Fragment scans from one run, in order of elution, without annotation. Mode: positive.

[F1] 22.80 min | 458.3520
144.1411 (98), 145.0260 (31), 145.8941 (4), 162.0680 (6), 200.1731 (19), 201.1071 (18), 218.0441 (3), 369.3020 (9), 370.2751 (73), 371.2991 (7), 398.3441 (4), 413.3900 (100), 414.3361 (12)

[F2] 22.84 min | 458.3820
144.1461 (93), 145.1071 (53), 146.0981 (24), 162.0201 (9), 163.0940 (9), 200.1070 (16), 201.1601 (20), 202.1171 (13), 220.0791 (4), 369.2170 (7), 370.3061 (21), 371.2931 (83), 372.2841 (10), 399.2510 (3), 412.4661 (4), 413.3410 (8), 414.3560 (100), 415.3751 (12)

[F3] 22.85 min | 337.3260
105.1050 (35), 107.1221 (58), 109.1150 (35), 119.0501 (22), 121.1190 (89), 133.0590 (35), 135.1091 (47), 137.0741 (24), 147.1451 (39), 149.1621 (32), 151.1491 (28), 161.1121 (32), 163.1431 (44), 175.1580 (34), 189.1931 (21), 245.2391 (45), 263.2890 (72), 319.2541 (100)

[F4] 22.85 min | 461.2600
145.0880 (5), 155.0221 (20), 165.0601 (5), 245.1860 (28), 246.2351 (9), 263.2531 (86), 264.1991 (13), 277.2920 (9), 306.2941 (41), 307.2140 (11), 320.9950 (5), 337.1790 (7), 355.0370 (5), 362.2271 (5), 416.5021 (4), 417.1840 (100), 418.1520 (17), 442.1741 (14)

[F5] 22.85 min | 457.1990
176.9750 (5), 195.0471 (8), 337.2770 (83), 338.2771 (24), 359.2241 (45), 360.2391 (14), 377.3230 (14), 378.2791 (3), 439.2141 (100), 440.1640 (28)

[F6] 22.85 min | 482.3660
144.1331 (45), 145.1611 (7), 162.0701 (6), 200.1351 (24), 218.1540 (4), 265.0810 (2), 283.2561 (3), 327.1300 (2), 328.0391 (2), 394.3420 (6), 395.3491 (30), 396.2650 (9), 437.3650 (6), 438.3721 (36), 439.2340 (100), 440.2231 (18)

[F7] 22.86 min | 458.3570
144.1191 (100), 145.0701 (55), 146.0911 (14), 162.0930 (12), 163.0440 (8), 200.1621 (35), 201.1200 (22), 220.2610 (6), 354.2020 (7), 369.2780 (19), 370.3161 (53), 371.2640 (61), 372.4260 (4), 399.1440 (7), 412.4110 (15), 413.4021 (46), 414.4191 (81), 416.2750 (7)

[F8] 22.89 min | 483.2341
146.9451 (72), 337.2511 (100), 338.1960 (35), 359.2271 (80), 360.2681 (13), 439.2141 (48), 440.1211 (13)

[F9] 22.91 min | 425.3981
159.1301 (29), 177.1421 (26), 187.1731 (33), 191.1781 (38), 201.2121 (36), 203.1471 (45), 215.2341 (79), 217.2431 (43), 229.2181 (54), 231.2181 (64), 257.2471 (32), 259.2731 (41), 285.2631 (56), 339.2531 (47), 343.3200 (46), 369.3061 (30), 407.3490 (100), 408.2810 (32)

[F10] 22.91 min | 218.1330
121.0690 (6), 135.1291 (8), 136.0711 (7), 138.0971 (7), 144.1291 (15), 147.1211 (16), 148.1491 (6), 161.0431 (15), 162.0891 (15), 164.0380 (6), 172.0921 (100), 173.0741 (19), 175.0831 (10), 177.0671 (9), 189.1221 (8), 190.0551 (58), 191.0231 (10), 200.1501 (24)

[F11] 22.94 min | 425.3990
159.0991 (30), 173.1671 (31), 187.1711 (29), 191.1831 (45), 201.1710 (33), 203.1541 (31), 215.2010 (55), 217.2031 (37), 229.1961 (35), 231.2741 (51), 257.2161 (36), 259.2701 (47), 285.2121 (54), 339.2801 (32), 343.2731 (45), 369.3701 (24), 383.3221 (27), 407.3851 (100)

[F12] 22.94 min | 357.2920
109.1351 (11), 121.1141 (14), 147.1060 (8), 149.1150 (18), 161.0880 (11), 177.1750 (26), 189.1551 (11), 203.2321 (13), 217.1861 (20), 229.1681 (9), 233.2471 (10), 247.1831 (14), 257.2601 (11), 261.3040 (11), 271.2071 (31), 271.9510 (9), 272.7861 (10), 339.2881 (100)

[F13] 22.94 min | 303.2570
95.0750 (5), 107.1281 (9), 109.1310 (12), 123.1170 (5), 135.1401 (5), 149.0811 (24), 158.9750 (6), 163.1180 (60), 164.0011 (5), 189.2150 (8), 201.2281 (7), 203.1030 (5), 216.0810 (5), 217.1570 (13), 231.2221 (6), 243.1700 (9), 285.2000 (100), 285.9671 (11)

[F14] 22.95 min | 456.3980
144.0851 (100), 145.0521 (9), 162.1371 (12), 200.1541 (24), 201.2020 (2), 218.1111 (5), 369.2381 (50), 370.2541 (14), 397.2450 (3), 412.3111 (56), 413.3660 (18)

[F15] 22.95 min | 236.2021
75.0430 (12), 84.0240 (6), 85.0791 (36), 87.0751 (38), 103.0640 (32), 116.0310 (10), 131.1191 (100), 144.1351 (59), 159.0241 (34), 162.1020 (15)

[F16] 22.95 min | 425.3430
159.0681 (10), 187.1411 (9), 191.2271 (15), 203.2191 (11), 215.1061 (19), 217.2160 (12), 229.2601 (12), 231.1671 (17), 257.1920 (9), 259.2370 (12), 285.3021 (13), 343.2570 (14), 369.2270 (9), 371.2490 (19), 383.3921 (9), 389.3141 (38), 407.3000 (100), 408.3000 (13)

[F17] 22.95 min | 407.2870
185.1660 (4), 273.1390 (5), 279.3190 (5), 283.2451 (8), 295.1250 (4), 297.1911 (6), 303.1901 (6), 305.1720 (5), 317.3921 (4), 321.3680 (6), 329.2610 (4), 343.1221 (7), 345.1461 (5), 353.2031 (14), 371.2740 (38), 372.2151 (10), 389.2310 (100), 390.0630 (9)

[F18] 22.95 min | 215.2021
83.0241 (5), 95.0931 (7), 96.0050 (3), 106.9740 (4), 109.0910 (11), 131.1430 (16), 133.0551 (13), 145.0681 (42), 146.0610 (9), 147.0900 (8), 157.9860 (3), 159.1201 (91), 160.1581 (13), 172.0340 (8), 173.1260 (100), 174.1451 (17), 186.9511 (30), 200.1520 (3)

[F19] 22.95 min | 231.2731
80.9551 (19), 93.0160 (16), 95.0150 (17), 104.9580 (11), 109.1410 (35), 119.0750 (15), 121.0411 (64), 123.0810 (15), 133.0460 (11), 135.1291 (100), 147.1530 (37), 147.9461 (22), 149.1661 (88), 150.0480 (11), 161.1480 (98), 175.0361 (91), 190.1511 (10), 227.0090 (9)

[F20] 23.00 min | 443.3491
149.1170 (4), 177.1110 (3), 189.2370 (2), 203.1521 (3), 217.1641 (4), 233.1111 (3), 259.2270 (2), 271.2831 (2), 275.2901 (3), 303.2220 (7), 315.1611 (2), 339.2910 (4), 345.3141 (6), 357.2670 (14), 369.2841 (3), 407.3941 (5), 425.3820 (100), 426.4071 (12)

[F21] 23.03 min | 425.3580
127.1041 (22), 159.1931 (15), 173.1040 (17), 189.2041 (27), 191.2471 (23), 203.1081 (50), 215.1721 (52), 217.2641 (46), 229.1461 (41), 231.1661 (42), 257.1691 (30), 259.2881 (41), 285.2370 (44), 339.2840 (22), 343.2930 (30), 369.3581 (30), 383.2950 (24), 407.3480 (100)

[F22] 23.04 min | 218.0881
134.0541 (6), 136.0411 (9), 138.0670 (8), 144.1091 (13), 147.1120 (12), 161.1620 (11), 162.0341 (14), 163.9900 (9), 166.0061 (6), 172.0391 (100), 173.0071 (14), 175.0610 (9), 177.0621 (8), 189.1160 (7), 190.0911 (48), 191.0470 (6), 200.1301 (24), 201.0351 (5)

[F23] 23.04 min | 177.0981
92.0270 (5), 98.0670 (3), 101.0760 (3), 111.0550 (2), 116.9340 (2), 121.0890 (12), 131.9530 (3), 134.0111 (6), 144.0810 (2), 147.0730 (5), 148.0760 (100), 149.0791 (19), 159.0651 (18), 162.0240 (9), 164.0840 (5), 170.9330 (3)

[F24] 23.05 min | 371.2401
131.0911 (3), 133.0991 (100), 175.0920 (3), 177.1441 (94), 195.0731 (3), 219.0331 (2), 221.0661 (28), 239.1451 (6), 265.1581 (24), 283.1181 (37), 283.9380 (2), 309.1871 (7), 327.2421 (35), 328.0290 (3), 353.1521 (16)

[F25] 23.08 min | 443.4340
149.1091 (2), 203.1801 (3), 217.2211 (4), 229.1810 (2), 259.2231 (3), 275.2151 (3), 285.2471 (3), 303.2740 (6), 339.3210 (4), 343.2861 (3), 345.2791 (5), 357.2740 (12), 407.4401 (3), 425.3791 (100), 426.3430 (15)

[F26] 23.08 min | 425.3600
147.1871 (6), 159.0360 (7), 189.1250 (5), 201.1721 (8), 203.2271 (8), 215.2350 (10), 217.2001 (15), 229.2690 (10), 231.2560 (10), 243.1970 (7), 257.2511 (7), 259.2171 (6), 343.2161 (10), 355.1390 (6), 369.2191 (8), 389.3051 (20), 407.3470 (100), 408.3610 (13)

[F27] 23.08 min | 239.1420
88.9901 (39), 133.0461 (100), 133.9011 (2), 151.0280 (11), 177.1131 (24), 195.1671 (6), 221.0840 (5)

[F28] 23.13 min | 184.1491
60.0421 (14), 71.0651 (5), 86.0671 (100), 87.0901 (4), 125.0071 (27), 166.0631 (4)

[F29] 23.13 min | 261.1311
118.9960 (5), 191.1361 (2), 205.1781 (13), 219.1601 (8), 220.1611 (2), 232.0890 (19), 233.1411 (100), 234.1681 (15), 243.2911 (6)

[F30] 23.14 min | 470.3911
144.1201 (100), 145.0900 (5), 162.1121 (13), 200.1021 (33), 218.1191 (7), 325.2251 (6), 367.2231 (7), 383.2770 (75), 384.2721 (12), 397.2431 (3), 411.3570 (3), 426.4401 (81), 427.3990 (13)

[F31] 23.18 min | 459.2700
146.9701 (46), 257.1920 (2), 313.2990 (100), 314.2290 (22), 335.2201 (9), 415.2401 (26), 416.2770 (4)

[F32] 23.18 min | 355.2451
109.1931 (8), 127.1661 (46), 128.2050 (5), 137.1461 (15), 154.4510 (8), 155.1301 (100)

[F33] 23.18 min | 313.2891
97.1230 (14), 103.0930 (8), 109.0911 (51), 111.1061 (11), 123.0711 (24), 124.1230 (5), 125.1640 (6), 135.1631 (6), 137.0760 (11), 151.0840 (13), 173.1671 (4), 187.1021 (4), 221.2330 (8), 237.1851 (5), 239.2231 (45), 240.1181 (5), 257.2271 (100), 258.2050 (23)

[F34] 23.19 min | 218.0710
134.0291 (5), 136.1160 (9), 138.1041 (7), 144.0631 (18), 145.1181 (5), 147.1391 (4), 159.0881 (4), 161.1231 (5), 162.0650 (12), 164.1541 (9), 166.0050 (8), 172.0581 (100), 173.1121 (15), 176.9951 (7), 189.1031 (8), 190.0721 (49), 191.0611 (9), 200.0321 (17)

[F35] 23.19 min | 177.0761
69.0020 (5), 93.8760 (3), 105.9820 (8), 107.9650 (11), 111.0941 (17), 130.9621 (7), 134.0600 (52), 148.0741 (100), 149.0240 (81), 150.0751 (38), 159.0201 (17), 162.1891 (13), 163.0991 (23), 173.0000 (5)

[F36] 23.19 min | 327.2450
133.1381 (100), 134.0531 (4), 177.1251 (52), 178.1360 (2), 195.1411 (3), 221.1541 (21), 239.1341 (18), 265.1951 (3), 283.1411 (18), 309.1681 (9)

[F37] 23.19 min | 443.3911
163.1310 (3), 177.1491 (4), 203.2540 (2), 215.1551 (3), 217.2051 (2), 229.1780 (2), 231.1501 (2), 257.2361 (3), 259.1910 (4), 275.1480 (3), 285.2511 (3), 303.2500 (5), 339.2910 (4), 345.3311 (7), 357.2921 (13), 407.4231 (6), 425.3871 (100), 426.3441 (19)

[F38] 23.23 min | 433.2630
194.9880 (7), 313.2661 (100), 314.2271 (17), 335.2391 (8), 353.2550 (7), 415.2140 (85), 416.2061 (13)

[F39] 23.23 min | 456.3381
144.0971 (100), 145.0601 (5), 162.2001 (8), 200.1521 (25), 201.0810 (3), 218.1910 (4), 369.2771 (53), 370.3311 (12), 401.1161 (3), 412.3811 (61), 413.3191 (22), 421.4021 (2), 438.3071 (3), 439.1980 (4)

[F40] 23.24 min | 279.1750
105.0880 (2), 133.0621 (97), 134.0391 (4), 145.0991 (14), 173.1201 (100), 174.1340 (6), 237.1111 (2), 261.1370 (20)

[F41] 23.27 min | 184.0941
59.9621 (46), 71.0481 (9), 125.0021 (100), 166.0580 (7)

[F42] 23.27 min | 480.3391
144.1140 (3), 164.9011 (3), 181.0290 (7), 283.2320 (4), 284.2630 (2), 393.2460 (5), 419.2720 (22), 420.3161 (100), 421.1790 (21), 436.4440 (4), 448.1250 (3)

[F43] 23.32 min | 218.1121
134.0391 (4), 136.0871 (5), 138.0430 (6), 144.0841 (12), 147.0261 (5), 162.0481 (11), 164.0031 (8), 166.1031 (4), 172.0831 (100), 173.0621 (19), 175.1151 (4), 176.1991 (3), 177.0621 (8), 189.1210 (4), 190.1181 (45), 191.1021 (11), 200.1411 (13), 201.0660 (4)

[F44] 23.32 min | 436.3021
209.1590 (7), 227.1420 (4), 230.9620 (6), 239.1710 (30), 239.8520 (4), 283.2120 (4), 321.2090 (9), 322.2031 (65), 323.1611 (23), 338.2870 (8), 340.3530 (5), 375.2610 (5), 393.1831 (100), 394.3300 (24), 407.0670 (7), 408.2660 (5), 409.2881 (4), 419.3200 (4)

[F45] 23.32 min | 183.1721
70.0591 (7), 86.0210 (2), 98.0600 (2), 127.0810 (13), 138.1561 (91), 139.1541 (6), 155.1791 (100), 156.1831 (8), 165.1951 (3)

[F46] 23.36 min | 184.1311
59.9881 (49), 70.9960 (15), 125.0291 (100), 126.1121 (4), 166.0080 (16)

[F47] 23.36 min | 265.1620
131.1041 (20), 133.0701 (6), 141.0901 (8), 159.0771 (100), 160.0311 (6), 237.1471 (11), 247.1381 (8)

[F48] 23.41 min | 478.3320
163.0411 (4), 181.0211 (3), 239.2220 (2), 283.2821 (8), 419.2521 (100), 420.2601 (23), 445.7771 (11), 446.7821 (5)

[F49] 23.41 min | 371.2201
131.1290 (3), 133.1191 (100), 175.1031 (5), 177.0711 (92), 177.7951 (3), 195.1831 (3), 221.0931 (27), 239.1261 (6), 265.1251 (24), 283.1451 (33), 283.7770 (3), 309.2331 (7), 327.2010 (35), 353.1891 (13), 355.0930 (6)

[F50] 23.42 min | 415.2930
131.1040 (3), 133.0471 (100), 175.0750 (6), 177.0831 (95), 195.1281 (3), 219.0561 (4), 221.2020 (48), 223.1881 (5), 239.1161 (7), 265.1201 (26), 283.1211 (11), 309.1471 (31), 327.2151 (58), 327.9550 (4), 353.1270 (8), 371.2121 (64), 372.0211 (3), 397.1871 (24)

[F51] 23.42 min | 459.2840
133.1101 (42), 175.0901 (8), 177.0901 (100), 177.9951 (4), 221.0891 (42), 223.1641 (7), 239.1611 (6), 265.1071 (39), 283.1631 (10), 309.2161 (28), 327.2331 (16), 353.1880 (27), 371.1971 (57), 372.1260 (7), 397.2101 (6), 415.2670 (67), 416.2550 (7), 441.2671 (17)

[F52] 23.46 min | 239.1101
89.0591 (44), 133.0780 (100), 151.0541 (9), 177.1371 (32), 195.0801 (13), 221.1471 (4)

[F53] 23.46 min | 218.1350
134.1070 (5), 136.1130 (9), 137.9381 (9), 144.0971 (15), 147.0381 (4), 148.0990 (4), 160.9830 (6), 162.0221 (16), 164.0390 (8), 166.0320 (4), 172.0931 (100), 173.1020 (18), 177.0841 (7), 189.1421 (9), 190.1051 (53), 191.0631 (11), 200.0491 (18), 201.1271 (6)

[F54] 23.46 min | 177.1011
76.9110 (5), 82.9681 (13), 116.0340 (7), 123.0180 (8), 130.8730 (5), 131.9640 (8), 134.0280 (13), 134.9250 (12), 148.0930 (100), 148.9931 (48), 150.0221 (28), 169.9400 (6), 170.9041 (8)

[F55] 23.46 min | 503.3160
175.1150 (9), 177.0631 (100), 219.0720 (16), 221.1661 (55), 239.1390 (10), 265.1720 (43), 283.1500 (15), 309.1851 (47), 327.2491 (9), 353.2050 (29), 371.2050 (44), 395.2391 (4), 397.1631 (35), 415.1701 (76), 441.3721 (21), 459.2711 (100), 460.1410 (6), 485.1551 (19)

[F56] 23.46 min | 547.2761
177.1230 (85), 221.2131 (57), 265.0341 (49), 267.0141 (11), 309.1351 (55), 327.2210 (14), 353.1991 (42), 371.1840 (10), 397.2671 (26), 415.1840 (24), 415.9691 (6), 441.2971 (27), 459.2480 (89), 460.1360 (7), 485.2771 (10), 503.2081 (100), 504.2480 (13), 529.3160 (24)

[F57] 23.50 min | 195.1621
89.0451 (95), 107.0380 (14), 133.0301 (100), 133.9341 (3), 151.0241 (21), 177.0931 (53)

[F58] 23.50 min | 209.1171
105.0881 (100), 117.0991 (12), 129.1470 (3), 131.0791 (64), 141.1371 (3), 143.0071 (6), 153.0991 (2), 167.0731 (41), 180.1431 (7), 181.1621 (52), 194.1471 (6)

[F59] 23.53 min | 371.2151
131.0621 (3), 133.0751 (100), 134.0150 (2), 175.0601 (3), 177.0981 (86), 179.1150 (2), 195.1940 (3), 221.1521 (30), 239.1290 (5), 265.1490 (17), 283.1390 (35), 284.0941 (3), 309.1891 (8), 327.2310 (27), 353.1901 (14)

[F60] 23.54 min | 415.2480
131.0610 (3), 133.0921 (100), 161.1420 (3), 175.1611 (6), 177.1151 (92), 219.1000 (3), 220.2121 (3), 221.1391 (45), 221.8851 (2), 239.1241 (7), 265.1400 (33), 283.0661 (9), 309.0721 (31), 327.1490 (44), 328.0921 (2), 353.1790 (8), 371.2461 (54), 397.1631 (14)

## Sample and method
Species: Trichophyton erinacei
Mass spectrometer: Orbitrap Fusion
Strain: IMI 101051
Medium: Sabouraud dextrose broth
Material: culture broth extract
Extract: HP-20 resin, acetone eluate
Study: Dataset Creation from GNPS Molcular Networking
